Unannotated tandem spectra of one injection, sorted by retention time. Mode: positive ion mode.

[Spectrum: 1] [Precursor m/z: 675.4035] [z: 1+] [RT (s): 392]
Product m/z | Rel. Int.
--- | ---
85.0770 | 1.73
98.9856 | 25.59
115.0773 | 1.23
146.9335 | 15.09
226.8788 | 4.84
226.8996 | 100.00
228.8989 | 6.56
239.1107 | 1.12
339.0322 | 1.18
475.9106 | 1.18
513.4559 | 1.07
649.7021 | 1.11
//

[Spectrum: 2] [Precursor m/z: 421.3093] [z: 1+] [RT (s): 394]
Product m/z | Rel. Int.
--- | ---
85.0773 | 0.82
89.0606 | 0.56
309.1844 | 5.15
310.1928 | 0.84
365.2471 | 18.19
366.2508 | 6.39
421.3096 | 100.00
//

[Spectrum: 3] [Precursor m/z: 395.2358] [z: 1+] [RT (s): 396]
Product m/z | Rel. Int.
--- | ---
81.0187 | 19.51
83.0869 | 19.74
85.0661 | 20.71
100.9935 | 17.20
110.0724 | 30.48
288.9733 | 18.71
331.1818 | 22.49
349.2418 | 100.00
350.2438 | 24.03
//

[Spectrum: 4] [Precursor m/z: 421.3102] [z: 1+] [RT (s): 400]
Product m/z | Rel. Int.
--- | ---
90.9765 | 3.69
140.1451 | 3.11
146.0776 | 3.10
149.0252 | 3.26
231.0262 | 3.23
269.1026 | 3.63
335.1689 | 4.33
357.2139 | 14.51
365.2472 | 24.49
366.2537 | 5.97
397.2432 | 3.66
421.3095 | 100.00
//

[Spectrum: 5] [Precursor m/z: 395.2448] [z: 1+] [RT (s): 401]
Product m/z | Rel. Int.
--- | ---
85.0770 | 5.82
95.0869 | 8.07
97.1021 | 5.41
110.0725 | 5.94
147.1099 | 5.28
284.0588 | 6.04
303.2307 | 8.99
349.2340 | 47.34
350.2451 | 6.92
395.2415 | 100.00
//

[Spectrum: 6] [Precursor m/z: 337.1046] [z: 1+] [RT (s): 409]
Product m/z | Rel. Int.
--- | ---
81.0712 | 62.78
83.0867 | 83.64
95.0864 | 41.25
97.1023 | 100.00
99.0454 | 39.03
109.1032 | 67.03
110.0728 | 59.92
114.0929 | 46.26
149.0837 | 48.26
151.0991 | 42.77
188.0949 | 45.62
199.7671 | 37.70
269.1455 | 41.31
321.3175 | 44.55
//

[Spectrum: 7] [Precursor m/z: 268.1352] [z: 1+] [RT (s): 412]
Product m/z | Rel. Int.
--- | ---
81.0710 | 11.72
83.0868 | 6.24
89.0611 | 27.12
93.0708 | 8.37
95.0614 | 8.57
95.0869 | 25.54
97.1022 | 6.40
98.9846 | 100.00
109.1024 | 9.98
110.0731 | 23.29
120.0566 | 10.00
122.0724 | 15.72
124.0882 | 7.37
133.0873 | 12.23
147.0675 | 10.11
148.0882 | 7.19
149.0835 | 8.31
155.0485 | 6.87
159.0684 | 10.02
161.0832 | 7.09
163.0990 | 6.60
173.0839 | 12.34
185.0028 | 12.25
186.0783 | 10.41
187.0859 | 11.43
187.1005 | 12.19
188.0941 | 13.95
195.1260 | 35.64
202.1108 | 6.79
223.1203 | 24.39
227.1040 | 44.68
228.1078 | 7.24
228.1286 | 11.39
229.1218 | 11.61
241.1212 | 8.02
268.1353 | 51.90
//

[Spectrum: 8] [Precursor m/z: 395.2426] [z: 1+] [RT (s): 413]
Product m/z | Rel. Int.
--- | ---
110.0729 | 3.82
112.0881 | 2.83
129.8431 | 2.80
172.9308 | 4.12
174.9921 | 3.91
179.0582 | 2.86
303.2317 | 8.44
329.0350 | 3.62
331.1839 | 3.23
349.2350 | 37.08
350.2053 | 3.04
350.2455 | 12.92
385.7241 | 2.93
395.2406 | 100.00
//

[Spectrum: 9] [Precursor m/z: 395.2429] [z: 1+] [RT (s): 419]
Product m/z | Rel. Int.
--- | ---
85.0657 | 2.97
85.0771 | 2.65
170.0743 | 2.83
206.1191 | 4.20
280.2949 | 3.27
303.2340 | 16.63
331.1830 | 4.14
349.1966 | 9.43
349.2410 | 32.42
350.2431 | 5.75
395.2410 | 100.00
//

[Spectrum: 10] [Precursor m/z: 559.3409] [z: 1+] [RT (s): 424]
Product m/z | Rel. Int.
--- | ---
85.0769 | 1.86
95.0504 | 3.80
112.0878 | 2.28
127.0231 | 7.79
128.9245 | 7.94
149.0983 | 8.08
183.0856 | 2.60
188.9810 | 2.39
204.9574 | 11.00
222.9646 | 81.40
223.9705 | 7.09
224.9640 | 4.23
261.0185 | 2.53
279.0269 | 100.00
280.0299 | 13.43
281.0274 | 7.97
335.0888 | 19.57
359.2167 | 1.94
//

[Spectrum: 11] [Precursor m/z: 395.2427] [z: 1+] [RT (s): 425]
Product m/z | Rel. Int.
--- | ---
90.9774 | 27.20
145.9791 | 3.78
158.9660 | 18.69
206.1185 | 12.06
219.2203 | 5.94
303.2344 | 7.27
304.2358 | 4.46
349.2341 | 55.37
350.2433 | 5.81
395.2408 | 100.00
//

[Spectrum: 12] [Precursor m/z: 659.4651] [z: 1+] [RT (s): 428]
Product m/z | Rel. Int.
--- | ---
206.0956 | 0.70
419.2551 | 6.65
420.2674 | 3.16
491.2849 | 3.04
492.2833 | 0.81
659.4635 | 100.00
//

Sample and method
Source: Homo sapiens
Mass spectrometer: Q Exactive
Preparation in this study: Prewashed swabs wetted with 50% ethanol; extracts analyzed by data dependent LC-MS/MS on a Q Exactive.
Study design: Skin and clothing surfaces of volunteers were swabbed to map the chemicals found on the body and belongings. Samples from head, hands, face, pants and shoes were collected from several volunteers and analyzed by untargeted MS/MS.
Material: skin and surface swab
Extract: 50% ethanol swab
Study: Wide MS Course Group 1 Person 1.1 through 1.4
